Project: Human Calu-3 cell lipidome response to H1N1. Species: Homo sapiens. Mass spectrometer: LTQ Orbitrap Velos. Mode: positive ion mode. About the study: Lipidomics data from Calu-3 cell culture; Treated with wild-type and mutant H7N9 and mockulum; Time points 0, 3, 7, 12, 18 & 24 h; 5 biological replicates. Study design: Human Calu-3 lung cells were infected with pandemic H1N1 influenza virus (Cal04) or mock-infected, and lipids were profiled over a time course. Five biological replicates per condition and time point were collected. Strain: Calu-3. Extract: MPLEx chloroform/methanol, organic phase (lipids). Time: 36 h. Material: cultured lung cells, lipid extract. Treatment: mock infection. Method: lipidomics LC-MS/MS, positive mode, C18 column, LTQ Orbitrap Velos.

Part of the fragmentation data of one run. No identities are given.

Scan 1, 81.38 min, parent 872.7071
184.0692 100
185.0276 5
490.5269 9
492.2923 15
525.5982 4
575.6211 22
577.5327 5
599.6100 9
687.7032 23
792.7126 6
812.7849 9
813.6567 18
814.4508 6
815.4564 4
829.5803 9
830.2826 4
844.3976 4
850.3804 5
854.1903 12
854.9871 26
855.7314 51
858.2367 5

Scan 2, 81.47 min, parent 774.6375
183.9811 100
185.1175 2
712.8888 2
714.2899 4
731.5956 15
739.7554 3
756.4320 8
757.4956 7

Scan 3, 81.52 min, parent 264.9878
221.9925 8
222.9765 100
223.9781 51
224.9788 16
247.9719 4
264.9869 78

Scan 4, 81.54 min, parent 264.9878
81.0881 5
141.0362 5
149.1174 9
167.1995 6
177.1971 7
178.1803 4
179.1067 6
181.0778 13
189.1975 6
191.1331 4
193.2121 5
205.1360 13
206.0817 16
207.1813 4
219.1922 26
222.2048 5
223.1827 14
229.2589 6
236.1148 8
237.1824 6
246.1898 19
247.2811 100

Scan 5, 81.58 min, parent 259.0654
99.1066 5
127.0523 10
145.1773 8
159.1402 14
161.0117 10
165.0549 16
175.0009 19
181.0473 6
186.0629 13
188.1716 7
198.0737 12
199.0550 48
200.0410 18
201.1823 15
203.2034 25
213.1694 38
215.1626 14
217.0327 62
229.1460 6
231.1752 22
241.1833 100
242.1873 24

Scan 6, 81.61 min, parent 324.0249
113.1071 2
126.0787 2
135.0974 2
153.1353 3
166.0980 2
178.1727 2
211.2457 2
212.1970 3
239.1044 4
250.2537 2
262.1127 4
263.9703 100
264.9238 54
270.2900 4
272.1999 3
278.2499 4
279.3450 3
282.1013 9
295.3336 2
305.3154 14
306.2039 24
307.1072 6

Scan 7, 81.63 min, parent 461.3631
85.0948 8
141.1331 21
289.0729 55
303.2022 39
307.2345 16
321.1816 17
329.1668 7
363.0939 7
379.2150 11
401.1510 24
402.0911 7
403.2611 36
415.2431 6
419.2466 12
425.1857 12
426.4331 6
429.2167 7
433.1916 13
443.2505 100
444.3308 50
452.3110 9
459.1162 12

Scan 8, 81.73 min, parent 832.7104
183.9900 100
185.0379 20
186.0744 4
355.1365 6
429.2016 3
561.4266 3
566.4128 4
593.7141 2
632.6412 3
649.6335 5
741.6776 2
745.6354 3
770.8251 2
772.4442 4
773.5520 5
802.6355 3
814.7627 16
815.7322 3

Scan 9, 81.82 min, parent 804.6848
183.9829 100
185.0766 3
591.3559 6
606.0250 2
663.5568 3
745.4916 5
746.4998 3
761.6257 3
786.6840 9
787.7504 6

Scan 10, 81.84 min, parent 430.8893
208.9922 9
210.9526 4
318.9242 53
320.9145 100
413.2736 4

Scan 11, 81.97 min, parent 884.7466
183.9684 100
184.9709 5
592.5470 3
617.4879 3
824.6136 5
825.6189 5
826.5354 5
848.3539 3
854.3895 2
866.2926 8
866.9398 10
867.6183 5
875.4220 2

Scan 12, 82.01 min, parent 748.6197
183.9884 100
185.0590 5
309.3135 3
364.2325 5
385.4527 3
430.2567 2
548.3179 2
549.3530 3
565.9351 3
607.7555 2
660.4949 2
663.1294 3
663.8730 4
688.3409 5
690.4531 2
704.4882 4
705.5436 7
712.6747 3
724.4081 3
730.3840 20
731.6543 4

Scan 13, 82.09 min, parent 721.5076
121.0648 3
131.0698 2
133.0859 18
147.0807 3
165.0909 3
177.1117 2
184.0731 100
185.0768 24
186.0775 8
247.2059 9
291.2317 13

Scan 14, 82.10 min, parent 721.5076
184.0151 17
335.2947 7
353.1127 4
364.2980 4
441.2641 5
466.3423 4
533.6694 6
534.4384 4
596.4268 6
624.5259 5
638.5004 5
648.6045 4
661.8114 9
662.5237 7
666.5122 4
674.8159 8
680.3823 5
690.4692 5
703.7169 9
704.7028 20
705.6093 100
706.9351 6

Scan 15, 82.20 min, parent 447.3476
99.0490 13
141.0672 60
148.8979 5
289.0719 100
307.1229 28
362.1872 2
387.1455 4
389.0991 4
429.4427 13
439.1371 2
447.3436 23

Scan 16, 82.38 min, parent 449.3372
141.1034 7
142.1478 12
179.0529 9
267.0974 4
289.1962 5
290.1528 20
291.1249 17
308.1288 5
309.2472 9
361.3430 5
379.3655 4
388.9945 38
390.0010 15
391.0137 20
393.2323 10
406.1655 11
407.0383 7
408.0897 5
413.2262 9
421.7210 6
431.2746 100
432.2255 17

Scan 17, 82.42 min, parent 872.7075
183.9732 100
184.9914 7
309.1124 4
492.4856 11
575.4783 11
590.6964 4
599.5188 21
644.2874 3
687.7703 20
705.5381 3
749.1729 4
749.8141 3
810.2802 3
813.4714 15
814.6787 4
829.2894 5
836.6190 4
837.4886 6
839.1500 5
854.3634 23
855.1230 27
855.7672 40

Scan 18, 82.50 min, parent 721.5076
183.9769 100
184.9682 8
292.9850 7
465.3912 11
511.5528 8
521.4226 7
593.5868 7
594.4617 18
636.3919 9
641.1682 6
660.4259 16
661.2438 9
662.2744 9
675.4384 7
676.5676 10
677.3876 12
678.7443 11
684.8834 7
694.9370 9
703.1646 72
704.1962 19
712.3848 10

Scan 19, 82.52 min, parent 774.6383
183.9554 100
184.8991 4
510.7006 3
602.5951 2
633.5925 2
731.5663 10
741.7076 3
756.3872 6
757.4902 4

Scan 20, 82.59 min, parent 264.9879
221.9925 8
222.9765 100
223.9781 48
224.9787 15
247.9718 4
264.9869 81

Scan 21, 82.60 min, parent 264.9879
100.0850 4
123.0771 8
139.1158 3
149.0716 10
151.1532 5
177.1053 11
179.1341 3
181.2140 3
189.1760 9
203.1443 4
204.0873 5
205.1441 5
206.2195 3
207.0171 4
209.1869 4
218.1645 6
219.0578 13
222.1100 4
222.9856 5
246.1446 12
247.1072 100
248.0388 7

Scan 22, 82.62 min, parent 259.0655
127.1349 4
146.1257 5
149.0695 4
151.0460 5
156.9697 12
163.0491 9
175.1633 8
185.1874 11
196.0503 6
199.0566 33
200.0503 5
203.1590 16
213.2074 10
214.0224 6
215.1851 6
217.1136 43
217.8888 5
227.1709 12
231.1628 10
240.2430 12
241.1797 100
242.1878 32

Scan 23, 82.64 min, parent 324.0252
226.2350 2
239.0618 2
251.0979 2
264.0582 100
264.9793 47
280.0818 2
282.0724 4
305.2488 7
306.1149 18
307.0748 6

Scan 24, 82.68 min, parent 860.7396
183.9587 100
185.0921 23
186.0448 11
578.0566 4
589.6157 4
630.5723 6
650.3890 3
675.5934 6
714.9155 3
720.0924 7
754.6985 4
773.2885 11
800.6407 4
801.7289 11
816.6130 5
817.7112 5
825.6715 4
840.9738 4
842.2053 22
843.1984 20
843.9098 13
852.0846 4

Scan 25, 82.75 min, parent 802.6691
183.9781 100
546.4620 3
742.2844 3
759.5073 3
784.4866 10
785.8127 3

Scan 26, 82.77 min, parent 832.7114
183.9885 100
185.0993 8
185.9900 4
355.0731 4
577.2690 2
649.6082 3
745.4808 2
772.5769 3
795.9896 3
806.1696 2
814.0658 2
814.9471 4

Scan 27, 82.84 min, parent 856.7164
184.0280 100
184.9027 3
797.7410 5
838.8197 3

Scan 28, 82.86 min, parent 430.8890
208.9478 10
211.0024 4
318.9172 49
320.8741 100
413.2665 4

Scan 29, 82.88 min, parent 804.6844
183.9993 100
184.9928 5
459.1548 2
522.4506 2
581.1119 3
591.3769 9
603.4387 3
617.4780 2
658.5592 2
663.4142 5
744.5948 4
745.6255 4
746.6232 3
786.6189 11
787.4655 9

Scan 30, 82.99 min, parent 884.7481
183.9615 100
185.1265 2
504.4566 3
796.3911 4
799.5686 3
817.2979 2
822.5142 2
823.6501 2
824.5958 8
825.5961 3
826.6082 2
849.5330 3
866.1134 4
866.9359 5
867.8065 4

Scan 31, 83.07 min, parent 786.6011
183.9770 100
392.3956 4
504.3691 2
522.2550 6
527.3637 2
573.5048 2
601.4973 2
669.7750 2
726.5281 6
727.3177 3
741.3793 2
744.7070 3
755.0830 3
756.2576 3
768.7220 24
769.5793 6

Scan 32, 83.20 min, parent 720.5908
184.0086 66
330.1534 3
435.3719 4
469.2703 4
478.4148 6
482.3370 4
544.5829 3
580.4376 9
594.5199 25
596.4581 12
619.2562 4
660.2546 8
664.5435 4
672.5811 4
675.2800 5
678.2961 3
688.4893 5
699.3008 3
701.9279 5
702.5419 19
703.3502 7
720.6001 100

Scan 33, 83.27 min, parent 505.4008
211.2061 3
250.9297 4
252.1526 3
281.0805 3
370.2369 5
375.4402 4
393.3291 3
417.2244 7
420.0983 3
428.8577 4
434.4500 4
445.1452 30
447.2548 12
459.3580 4
461.1141 9
469.4125 5
470.3071 4
473.4506 5
487.3550 100
488.2715 30
496.0082 9
496.9362 20

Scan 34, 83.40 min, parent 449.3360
91.9203 26
95.9558 28
97.1015 32
106.8885 42
112.9801 32
129.0444 34
137.9982 31
149.0229 42
150.0254 41
150.9078 34
191.1503 32
206.9639 38
224.9786 89
266.0061 68
266.9839 100
267.0072 62
276.1294 30
304.9484 43
329.2860 34
364.4014 29
437.9835 29

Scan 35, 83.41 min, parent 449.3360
141.1638 4
179.1197 3
290.1978 8
291.1833 6
308.2722 3
309.2118 3
349.2007 3
375.3167 3
389.2125 26
390.2687 6
391.0975 18
392.1136 3
393.1994 3
403.3123 4
405.3501 3
406.1641 4
407.2263 3
408.1906 4
414.4088 3
431.2671 54
432.2944 9
449.3363 100

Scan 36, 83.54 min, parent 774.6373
184.0055 100
185.0471 5
450.3104 2
546.3743 2
642.4843 2
702.8065 3
711.4912 3
714.4983 3
731.6383 11
732.4177 2
746.5215 2
756.5634 7
757.8497 3
765.7411 3

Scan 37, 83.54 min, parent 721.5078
121.0648 5
124.9999 3
133.0859 11
147.0799 4
165.0899 2
184.0730 100
185.0767 18
186.0771 6
247.2052 10
291.2296 5

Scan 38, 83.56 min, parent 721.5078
184.0377 22
185.0972 10
379.4521 4
426.2179 4
438.2929 5
480.4574 4
523.7410 5
533.4862 5
595.4730 6
596.4542 7
604.5071 5
637.5270 4
660.3701 4
662.5745 22
663.6002 5
664.4402 15
668.3057 7
678.2856 8
679.6652 6
704.4843 33
705.4789 100
713.9575 4

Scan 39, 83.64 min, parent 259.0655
90.1164 12
95.0139 11
105.0800 10
121.0349 7
129.0069 12
149.1734 13
156.9449 29
173.1355 13
175.0894 28
185.1453 17
187.1078 17
199.0919 60
201.0372 29
213.1697 64
217.0105 100
218.0219 8
223.2724 19
229.1896 10
230.2023 10
231.2315 59
241.1681 88
242.1353 36

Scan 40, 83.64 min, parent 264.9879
221.9925 8
222.9765 100
223.9781 47
224.9788 14
247.9720 5
264.9870 79

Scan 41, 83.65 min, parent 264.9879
135.0329 7
137.1038 5
151.1391 5
167.1326 3
177.1916 5
181.1556 6
183.0844 7
191.2063 5
193.1204 3
204.9847 15
206.0019 3
207.0423 15
208.1908 6
209.1368 13
219.2242 13
222.1713 5
229.1835 10
235.2018 4
237.0941 3
246.2510 19
247.1432 100
248.0340 10

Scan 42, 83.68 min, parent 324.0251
121.1030 2
197.2010 3
212.2244 3
224.1184 3
238.1046 2
246.0252 3
263.9469 100
264.9503 46
267.0546 2
277.8370 2
282.0406 4
305.2605 12
306.1667 29
307.1523 6
308.0394 3

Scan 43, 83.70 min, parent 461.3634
155.1399 7
289.1341 29
303.0957 12
307.0998 6
373.3794 8
376.0682 6
388.4624 5
401.1511 39
402.1815 17
403.2571 31
404.2491 10
405.2318 10
417.4540 10
418.3002 7
419.1915 9
420.0006 6
425.4721 9
443.2848 100
444.3113 41
445.2539 15
453.0388 10
459.1984 8

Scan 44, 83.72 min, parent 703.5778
184.1185 34
309.2970 10
391.4304 8
503.4276 10
504.4145 18
516.1949 8
539.1071 9
569.3952 9
577.3986 16
621.6724 9
629.5015 13
633.7206 10
640.7330 11
643.6759 30
644.6534 27
645.4294 10
661.3551 13
667.5474 18
671.4494 15
685.3785 100
686.4009 43
698.2139 8

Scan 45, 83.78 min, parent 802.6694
183.9514 100
184.8856 2
743.5492 3
759.4606 4
767.2003 3
784.6099 11
785.5532 5

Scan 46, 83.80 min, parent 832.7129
183.9550 100
185.0703 12
186.0261 5
355.0399 4
706.5852 2
745.6827 4
760.7059 3
772.5059 3
773.4205 7
774.3348 3
775.0577 3
814.6025 16
815.4554 8
823.3951 2

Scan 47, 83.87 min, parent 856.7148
183.9462 100
574.5496 3
588.3928 3
600.5995 3
796.6445 2
797.6936 7
838.5730 4

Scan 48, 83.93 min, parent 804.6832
183.9475 100
184.8966 6
374.2731 2
566.5314 3
591.4579 8
663.4908 3
690.7382 2
702.5518 3
744.3872 12
745.5043 8
746.3918 4
763.7649 2
768.7115 5
786.8636 8
787.7166 10
795.4119 2

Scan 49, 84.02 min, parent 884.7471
184.0155 100
185.0337 3
601.5958 4
602.4961 2
620.6145 3
628.6616 2
824.6788 7
825.6700 5
826.6594 3
866.6495 3
867.5388 4

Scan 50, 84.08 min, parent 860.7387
183.9684 100
185.0333 9
186.1261 8
474.3851 5
492.4977 5
509.1822 6
578.5177 5
596.5840 4
604.1689 7
675.6478 4
677.6383 4
742.9525 4
775.3727 4
800.0645 11
801.2755 7
801.9615 12
803.0745 7
817.6035 4
825.4126 5
842.0031 3
842.6316 17
843.5756 22

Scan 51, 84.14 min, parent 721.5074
183.9305 100
539.3722 18
551.8106 13
552.4784 9
575.5679 12
581.6713 9
593.3669 10
594.5781 9
595.3708 11
597.5286 12
647.3710 10
657.3304 10
661.3324 72
662.1813 10
663.0887 20
677.3911 28
684.8801 17
689.4261 10
703.3939 76
704.4745 30
711.5887 15
712.5795 9

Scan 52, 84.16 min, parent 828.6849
183.9984 100
588.3925 4
600.3661 3
643.3688 3
743.7085 3
768.5734 6
769.6158 18
770.7117 3
785.4652 4
810.6072 18
811.6298 17

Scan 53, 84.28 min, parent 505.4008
269.2285 5
281.2467 3
347.1807 4
349.1688 3
377.2578 5
379.1663 5
411.9391 4
419.1484 6
427.3290 4
443.3854 6
445.2505 23
447.2748 20
455.7364 3
459.2768 5
460.9895 7
462.5605 6
463.4481 7
469.4385 13
476.4018 4
487.3579 100
488.2824 26
496.8911 20

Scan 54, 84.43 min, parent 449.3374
141.1186 8
142.1604 5
290.2298 14
291.1612 11
295.1512 6
309.2067 5
347.2670 5
349.0953 5
361.3625 6
363.1916 5
388.3542 8
389.2000 31
390.3336 11
391.1923 21
405.1573 7
406.1112 7
407.1791 8
408.0084 6
413.2660 14
431.3544 100
432.3579 28
440.2948 6

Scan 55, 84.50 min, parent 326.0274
222.9938 3
223.9781 6
224.9787 33
248.9732 3
266.0056 43
266.9893 100

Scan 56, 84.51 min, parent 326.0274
264.8987 4
265.9959 100
266.9493 38
308.2126 7
309.1949 4

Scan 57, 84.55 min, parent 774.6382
183.9592 100
510.4262 3
633.5692 4
714.5011 3
731.6731 22
756.5107 14
757.6277 5
774.6354 81

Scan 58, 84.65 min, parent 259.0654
90.0800 11
113.1195 8
129.9741 8
137.1239 7
156.9755 29
159.0116 14
161.1218 14
167.1740 10
169.0815 8
175.1264 20
177.2000 8
185.0654 16
199.0621 56
200.1667 13
203.2083 24
213.2181 21
215.0243 18
217.0244 61
230.2758 16
231.1761 22
241.1602 100
242.0574 17

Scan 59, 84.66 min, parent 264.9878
221.9924 8
222.9764 100
223.9780 49
224.9787 15
247.9718 4
264.9868 78

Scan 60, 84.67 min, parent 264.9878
135.1321 7
137.1342 8
149.1372 13
167.1917 4
177.2083 4
181.0706 9
188.1462 4
191.2240 8
203.1861 8
205.1581 20
206.1013 5
207.1940 32
209.2030 5
219.1221 7
221.1265 10
222.2209 4
223.1222 10
229.1800 6
236.1380 6
246.3111 23
247.2610 100
248.1689 7

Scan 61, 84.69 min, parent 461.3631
141.1380 8
155.1632 6
289.1565 8
303.2477 11
307.2333 4
321.1336 8
373.3294 6
399.2220 3
401.1241 25
402.1735 6
403.1666 9
405.2429 4
417.3221 8
418.2939 7
419.2046 6
426.4222 4
443.3474 42
444.2699 22
445.2242 4
452.6973 11
459.2509 5
461.3602 100

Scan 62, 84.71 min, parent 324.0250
112.1019 2
135.1602 2
137.0536 3
164.0778 2
185.2222 2
193.1217 3
204.2534 2
224.0889 3
231.2666 2
236.1487 3
253.2698 5
262.0724 5
263.8816 100
264.9277 52
271.2557 3
275.0999 2
282.1902 6
288.2756 6
296.2632 2
305.3084 14
306.2263 26
307.3134 4

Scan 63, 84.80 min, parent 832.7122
184.0270 100
184.9779 10
355.0066 4
649.7108 4
772.3979 9
773.6887 5
774.7098 2
814.6805 9
815.4346 5
